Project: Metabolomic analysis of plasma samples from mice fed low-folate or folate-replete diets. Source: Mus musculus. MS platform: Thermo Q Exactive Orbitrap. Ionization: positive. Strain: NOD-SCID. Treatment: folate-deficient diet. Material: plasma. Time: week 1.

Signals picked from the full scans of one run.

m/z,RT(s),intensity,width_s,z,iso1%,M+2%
148.060,376,2.3e5,15,-,-,-
136.097,376,2.1e5,13,-,-,-
147.984,376,1.5e5,22,-,-,-
185.165,377,2.0e5,20,-,-,-
84.081,377,1.9e5,34,-,-,-
796.582,377,1.7e5,27,-,-,-
384.221,377,1.6e5,85,-,-,-
87.062,377,1.4e5,11,-,-,-
291.155,379,3.1e5,11,-,-,-
828.550,379,2.6e5,25,-,-,-
140.118,379,1.6e5,23,-,-,-
90.177,379,1.5e5,13,-,-,-
856.580,379,1.0e5,8,-,-,-
151.058,380,4.5e5,12,-,-,-
215.094,380,3.6e5,80,-,-,-
837.613,380,2.5e5,69,-,-,-
227.102,380,1.8e5,8,-,-,-
131.090,380,1.4e5,11,-,-,-
150.009,380,1.3e5,13,-,-,-
218.139,380,1.2e5,16,-,-,-
353.206,380,1.2e5,12,-,-,-
383.217,381,6.0e5,103,-,-,-
772.583,381,3.2e5,45,-,-,-
248.170,381,3.1e5,157,-,-,-
90.066,381,3.0e5,32,-,-,-
86.951,381,2.6e5,15,-,-,-
123.964,381,2.1e5,71,-,-,-
89.842,381,1.1e5,41,-,-,-
213.113,381,9.3e4,9,-,-,-
212.084,382,6.4e5,29,-,-,-
145.084,382,5.8e5,16,-,-,-
142.065,382,4.9e5,9,-,-,-
84.396,382,2.6e5,19,-,-,-
188.098,382,2.4e5,9,-,-,-
155.075,382,2.3e5,11,-,-,-
245.149,382,2.1e5,27,-,-,-
99.055,382,1.5e5,29,-,-,-
434.334,382,1.2e5,71,-,-,-
87.287,382,1.1e5,76,-,-,-
91.139,382,8.2e4,11,-,-,-
813.618,383,8.7e5,93,1,37,15
205.087,383,7.5e5,11,-,-,-
188.082,383,4.7e5,16,-,-,-
811.665,383,2.3e5,29,-,-,-
151.056,383,2.2e5,15,-,-,-
253.007,383,2.1e5,21,-,-,-
87.175,383,1.9e5,69,-,-,-
194.022,383,1.6e5,18,-,-,-
166.053,383,1.6e5,14,-,-,-
394.189,383,1.5e5,13,-,-,-
447.347,383,1.4e5,12,-,-,-
92.732,383,1.4e5,7,-,-,-
91.054,383,1.4e5,18,-,-,-
237.196,383,1.3e5,12,-,-,-
762.589,384,9.0e5,103,-,-,-
117.057,384,7.1e5,16,-,-,-
140.044,384,5.7e5,14,-,-,-
107.065,384,4.5e5,14,-,-,-
745.218,384,3.8e5,18,1,47,-
895.778,384,3.1e5,9,3,106,-
134.031,384,2.4e5,16,-,-,-
87.511,384,2.3e5,20,-,-,-
157.072,384,2.2e5,14,-,-,-
773.586,384,2.1e5,36,-,-,-
136.022,384,2.1e5,277,-,-,-
896.779,384,1.9e5,11,-,-,-
89.618,384,1.9e5,46,-,-,-
208.191,384,1.5e5,12,-,-,-
380.173,384,1.4e5,18,-,-,-
160.076,386,5.9e5,15,-,-,-
771.239,386,5.4e5,19,1,43,-
813.681,386,2.8e5,94,1,53,-
84.508,386,2.8e5,20,-,-,-
87.026,386,2.8e5,12,-,-,-
830.564,386,2.1e5,67,-,-,-
701.557,386,2.0e5,11,-,-,-
219.174,386,1.5e5,36,-,-,-
77.038,386,1.5e5,8,-,-,-
108.060,386,1.5e5,14,-,-,-
249.061,387,9.7e5,23,1,16,-
115.054,387,6.1e5,9,-,-,-
155.045,387,6.0e5,25,-,-,-
189.068,387,5.9e5,20,-,-,-
896.446,387,3.3e5,18,-,-,-
757.555,387,2.0e5,45,-,-,-
265.154,387,2.0e5,15,-,-,-
211.980,387,2.0e5,19,-,-,-
290.269,387,1.8e5,113,-,-,-
758.400,387,1.4e5,20,-,-,-
81.045,387,1.3e5,60,-,-,-
117.070,387,1.2e5,9,-,-,-
89.842,387,1.0e5,31,-,-,-
130.065,388,9.8e5,19,-,-,-
206.095,388,6.5e5,15,-,-,-
410.190,388,4.8e5,14,-,-,-
176.128,388,2.6e5,18,-,-,-
312.111,388,2.6e5,15,-,-,-
74.023,388,2.3e5,12,-,-,-
370.354,388,2.2e5,85,-,-,-
163.133,388,2.1e5,12,-,-,-
138.053,388,1.8e5,16,-,-,-
842.245,388,1.7e5,16,-,-,-
165.095,388,1.7e5,16,-,-,-
158.076,388,1.6e5,14,-,-,-
219.195,388,1.5e5,13,-,-,-
90.177,388,1.3e5,12,-,-,-
267.134,388,1.3e5,21,-,-,-
497.343,388,1.3e5,45,-,-,-
774.597,388,1.2e5,7,-,-,-
208.154,388,1.2e5,36,-,-,-
205.088,389,6.7e5,12,-,-,-
186.124,389,3.3e5,72,-,-,-
188.085,389,2.5e5,16,-,-,-
205.021,389,2.4e5,19,-,-,-
111.059,389,1.8e5,13,-,-,-
190.050,389,1.4e5,61,-,-,-
856.580,389,1.4e5,61,-,-,-
834.760,389,1.4e5,22,-,-,-
259.020,389,1.4e5,15,-,-,-
91.040,389,1.3e5,11,-,-,-
173.117,389,1.2e5,12,-,-,-
184.108,389,1.1e5,26,-,-,-
188.004,390,5.1e5,16,-,-,-
212.015,390,2.6e5,7,-,-,-
125.000,390,2.5e5,41,-,-,-
818.270,390,1.8e5,24,-,-,-
150.077,390,1.7e5,15,-,-,-
91.140,390,1.4e5,14,-,-,-
416.184,392,5.0e5,20,1,30,-
144.076,392,1.4e5,8,-,-,-
171.138,392,1.3e5,46,-,-,-
89.729,392,1.0e5,35,-,-,-
100.050,392,9.3e4,7,-,-,-
103.955,393,4.7e5,136,-,-,-
207.104,393,4.0e5,6,-,-,-
212.178,393,2.9e5,56,-,-,-
187.108,393,2.1e5,19,-,-,-
587.307,393,1.7e5,7,-,-,-
156.078,393,1.4e5,6,-,-,-
180.102,393,1.2e5,28,-,-,-
794.604,393,1.0e5,6,-,-,-
212.128,393,1.0e5,12,-,-,-
757.396,394,2.7e5,28,-,-,-
142.086,394,2.4e5,35,-,-,-
877.602,394,1.5e5,19,-,-,-
265.035,394,1.4e5,6,-,-,-
147.984,394,1.4e5,66,-,-,-
124.039,394,1.1e5,8,-,-,-
334.093,394,8.2e4,9,-,-,-
212.085,395,7.2e5,88,-,-,-
105.954,395,2.4e5,78,-,-,-
218.175,395,1.9e5,14,-,-,-
125.107,395,1.9e5,57,-,-,-
212.078,395,1.7e5,18,-,-,-
800.614,395,1.4e5,27,-,-,-
172.097,395,1.3e5,29,-,-,-
148.097,395,1.2e5,8,-,-,-
80.049,395,9.5e4,7,-,-,-
212.087,396,7.6e5,61,-,-,-
203.139,396,1.6e5,21,-,-,-
236.916,396,1.1e5,8,-,-,-
394.189,396,7.9e4,5,-,-,-
211.169,396,7.3e4,9,-,-,-
144.066,397,3.4e5,20,-,-,-
835.409,397,3.2e5,21,1,27,-
324.845,397,2.3e5,41,-,-,-
156.138,397,1.4e5,46,-,-,-
74.060,397,1.4e5,34,-,-,-
154.044,397,1.0e5,37,-,-,-
365.207,399,3.3e5,86,-,-,-
237.911,399,3.0e5,40,-,-,-
213.123,399,2.7e5,78,-,-,-
86.951,399,2.1e5,14,-,-,-
379.203,399,1.7e5,33,-,-,-
212.112,399,1.6e5,52,-,-,-
214.144,399,1.5e5,18,-,-,-
774.596,399,1.4e5,27,-,-,-
149.060,399,9.4e4,24,-,-,-
192.888,399,7.6e4,7,-,-,-
126.055,400,3.0e5,17,-,-,-
199.064,400,2.3e5,11,-,-,-
129.066,400,1.6e5,41,-,-,-
477.162,400,1.3e5,7,-,-,-
828.267,400,9.2e4,13,-,-,-
362.137,400,7.6e4,8,-,-,-
186.113,400,7.4e4,12,-,-,-
189.087,401,8.2e5,14,-,-,-
455.180,401,6.6e5,14,1,18,-
204.087,401,4.5e5,17,-,-,-
212.014,401,2.9e5,22,-,-,-
322.847,401,1.9e5,48,-,-,-
904.589,401,1.5e5,51,-,-,-
282.049,401,1.5e5,11,-,-,-
215.103,401,9.6e4,20,-,-,-
118.122,402,4.3e5,5,-,-,-
211.069,402,3.4e5,15,-,-,-
497.133,402,2.6e5,22,-,-,-
222.097,402,1.6e5,19,-,-,-
182.067,402,1.6e5,15,-,-,-
130.061,402,1.6e5,12,-,-,-
210.899,402,1.2e5,22,-,-,-
244.079,403,4.2e5,24,-,-,-
322.187,403,3.5e5,20,-,-,-
172.060,403,2.6e5,17,-,-,-
196.072,403,2.0e5,17,-,-,-
318.191,403,1.6e5,20,-,-,-
835.016,403,1.2e5,7,-,-,-
140.082,403,1.0e5,18,-,-,-
828.894,403,9.2e4,9,-,-,-
142.097,403,9.0e4,11,-,-,-
245.160,403,8.4e4,9,-,-,-
163.075,403,8.3e4,27,-,-,-
266.075,405,6.7e5,15,1,12,-
423.182,405,2.4e5,33,-,-,-
326.843,405,1.4e5,37,-,-,-
859.259,405,1.3e5,14,1,67,-
240.142,405,1.2e5,33,-,-,-
659.208,405,1.1e5,12,-,-,-
170.118,405,1.0e5,14,-,-,-
150.112,406,3.1e5,13,-,-,-
186.076,406,2.9e5,14,-,-,-
878.772,406,1.3e5,12,-,-,-
519.116,406,1.2e5,24,-,-,-
237.087,406,1.1e5,13,-,-,-
730.370,406,1.0e5,6,-,-,-
628.536,406,7.3e4,9,-,-,-
228.134,407,2.9e5,15,-,-,-
327.116,407,1.0e5,15,-,-,-
905.593,407,8.4e4,8,-,-,-
90.091,408,8.8e5,15,-,-,-
119.016,408,6.8e5,13,-,-,-
212.011,408,2.2e5,6,-,-,-
224.113,408,1.4e5,18,-,-,-
764.119,408,1.1e5,8,-,-,-
384.149,408,9.3e4,9,-,-,-
614.180,409,9.6e5,60,1,44,-
139.044,409,3.9e5,7,-,-,-
172.116,409,3.8e5,55,-,-,-
877.936,409,3.8e5,20,-,-,-
877.768,409,2.3e5,55,2,119,-
86.951,409,2.2e5,7,-,-,-
878.604,409,1.6e5,16,-,-,-
134.060,409,1.4e5,12,-,-,-
170.970,409,1.4e5,13,-,-,-
194.118,410,4.0e5,102,-,-,-
257.149,410,2.7e5,35,-,-,-
84.508,410,2.3e5,15,-,-,-
729.869,410,2.2e5,19,-,-,-
84.396,410,2.1e5,9,-,-,-
731.605,410,1.6e5,64,-,-,-
154.086,410,1.4e5,13,-,-,-
100.112,410,1.3e5,13,-,-,-
227.064,410,1.3e5,12,-,-,-
315.166,410,1.1e5,16,-,-,-
794.603,410,1.1e5,8,-,-,-
157.097,410,1.1e5,27,-,-,-
87.063,410,1.0e5,33,-,-,-
84.620,410,1.0e5,15,-,-,-
422.184,410,9.8e4,6,-,-,-
243.997,410,8.6e4,6,-,-,-
286.076,412,8.2e5,12,-,-,-
194.085,412,7.3e5,83,-,-,-
239.139,412,7.1e5,102,-,-,-
168.069,412,6.0e5,49,-,-,-
291.031,412,5.8e5,13,-,-,-
354.156,412,5.7e5,11,1,21,-
657.202,412,5.7e5,55,-,-,-
113.107,412,4.6e5,19,-,-,-
359.111,412,4.5e5,6,-,-,-
400.244,412,3.0e5,46,-,-,-
212.109,412,2.6e5,68,-,-,-
90.066,412,2.5e5,8,-,-,-
285.080,412,2.4e5,9,-,-,-
405.199,412,2.3e5,20,-,-,-
87.511,412,1.9e5,19,-,-,-
140.118,412,1.8e5,73,-,-,-
290.035,412,1.8e5,9,-,-,-
828.893,412,1.5e5,6,-,-,-
89.618,412,1.3e5,12,-,-,-
90.177,412,1.2e5,9,-,-,-
353.207,412,9.8e4,40,-,-,-
337.130,412,8.3e4,7,-,-,-
754.217,413,6.1e5,12,1,44,-
145.986,413,3.2e5,57,-,-,-
241.998,413,2.0e5,12,-,-,-
364.053,413,1.7e5,9,-,-,-
367.150,413,1.5e5,12,-,-,-
353.160,413,1.4e5,11,-,-,-
796.583,413,1.4e5,51,-,-,-
161.092,413,1.2e5,15,-,-,-
205.118,413,1.2e5,7,-,-,-
272.150,413,1.2e5,44,-,-,-
113.060,413,9.4e4,12,-,-,-
212.061,413,8.6e4,27,-,-,-
199.169,413,8.6e4,11,-,-,-
251.047,413,8.2e4,12,-,-,-
280.139,414,5.0e5,11,-,-,-
140.047,414,4.9e5,12,-,-,-
114.055,414,3.3e5,14,-,-,-
134.081,414,3.2e5,16,-,-,-
768.656,414,1.8e5,42,-,-,-
302.121,414,1.5e5,14,-,-,-
261.121,414,1.5e5,26,-,-,-
165.088,414,1.3e5,32,-,-,-
180.077,414,1.1e5,6,-,-,-
173.137,414,9.7e4,15,-,-,-
277.199,414,9.5e4,11,-,-,-
126.091,414,9.4e4,33,-,-,-
201.087,415,5.4e5,15,-,-,-
188.128,415,5.4e5,15,-,-,-
86.060,415,2.9e5,27,-,-,-
656.168,415,2.7e5,27,-,-,-
86.951,415,1.9e5,12,-,-,-
87.511,415,1.7e5,5,-,-,-
93.045,415,1.3e5,9,-,-,-
842.735,415,1.3e5,15,-,-,-
734.145,415,1.0e5,13,-,-,-
420.332,415,8.9e4,9,-,-,-
836.543,415,8.6e4,7,-,-,-
142.098,415,7.9e4,12,-,-,-
187.058,416,8.3e5,13,-,-,-
159.076,416,3.3e5,15,-,-,-
240.095,416,3.2e5,14,-,-,-
218.114,416,3.1e5,15,-,-,-
878.438,416,2.4e5,53,-,-,-
139.093,416,2.1e5,14,-,-,-
193.095,416,1.9e5,22,-,-,-
217.068,416,1.5e5,11,-,-,-
391.960,416,1.2e5,19,-,-,-
110.071,416,9.1e4,12,-,-,-
228.123,416,9.0e4,11,-,-,-
297.160,416,7.4e4,9,-,-,-
871.133,417,5.3e5,14,-,-,-
74.024,417,3.7e5,12,-,-,-
769.157,417,2.8e5,35,-,-,-
160.097,417,1.6e5,17,-,-,-
232.118,417,1.0e5,19,-,-,-
179.045,417,9.3e4,8,-,-,-
619.161,417,9.3e4,14,-,-,-
827.263,419,2.2e5,31,1,51,-
638.157,419,1.0e5,20,-,-,-
768.587,419,1.0e5,22,-,-,-
245.077,420,3.7e5,13,-,-,-
209.056,420,3.1e5,13,-,-,-
763.264,420,2.5e5,9,-,-,-
719.239,420,2.0e5,9,1,52,-
186.160,420,1.8e5,65,-,-,-
128.953,420,1.7e5,18,-,-,-
478.146,420,1.2e5,12,-,-,-
657.173,420,1.1e5,22,-,-,-
878.103,421,3.7e5,11,-,-,-
188.103,421,2.3e5,17,-,-,-
835.116,421,1.9e5,13,-,-,-
168.077,421,1.7e5,35,-,-,-
289.040,421,1.4e5,13,-,-,-
838.624,421,1.1e5,26,-,-,-
870.846,422,1.0e6,15,-,-,-
870.989,422,8.2e5,19,-,-,-
870.417,422,5.6e5,11,-,-,-
871.276,422,3.5e5,13,-,-,-
182.102,422,1.5e5,9,-,-,-
199.169,422,1.1e5,7,-,-,-
206.140,422,1.1e5,7,-,-,-
217.155,423,6.0e5,13,-,-,-
658.205,423,2.7e5,51,-,-,-
745.254,423,2.5e5,13,1,58,-
769.408,423,2.4e5,40,-,-,-
341.174,423,1.7e5,11,-,-,-
184.108,423,1.4e5,18,-,-,-
166.072,425,6.0e5,13,-,-,-
834.416,425,3.9e5,28,-,-,-
120.066,425,1.2e5,26,-,-,-
81.471,426,1.3e5,13,-,-,-
870.703,427,8.7e5,25,-,-,-
84.081,427,6.4e5,13,-,-,-
729.368,427,3.7e5,26,-,-,-
118.081,427,3.5e5,9,-,-,-
317.111,427,1.4e5,11,-,-,-
226.180,427,1.2e5,33,-,-,-
126.055,427,8.8e4,12,-,-,-
202.065,428,1.6e5,12,-,-,-
257.074,429,3.9e5,12,-,-,-
740.271,429,2.3e5,15,-,-,-
87.511,429,1.9e5,21,-,-,-
213.113,429,1.0e5,14,-,-,-
118.082,430,7.3e5,7,-,-,-
118.090,430,5.6e5,14,1,17,-
150.058,430,4.3e5,9,-,-,-
118.052,430,3.6e5,13,-,-,-
273.041,430,3.4e5,13,-,-,-
926.906,430,2.9e5,8,-,-,-
232.014,430,2.3e5,13,-,-,-
86.951,430,2.2e5,26,-,-,-
773.586,430,1.4e5,15,-,-,-
89.618,430,1.4e5,11,-,-,-
421.200,430,1.3e5,44,-,-,-
273.048,430,1.2e5,13,-,-,-
87.063,430,1.2e5,8,-,-,-
136.062,430,1.1e5,47,-,-,-
89.729,430,8.1e4,19,-,-,-
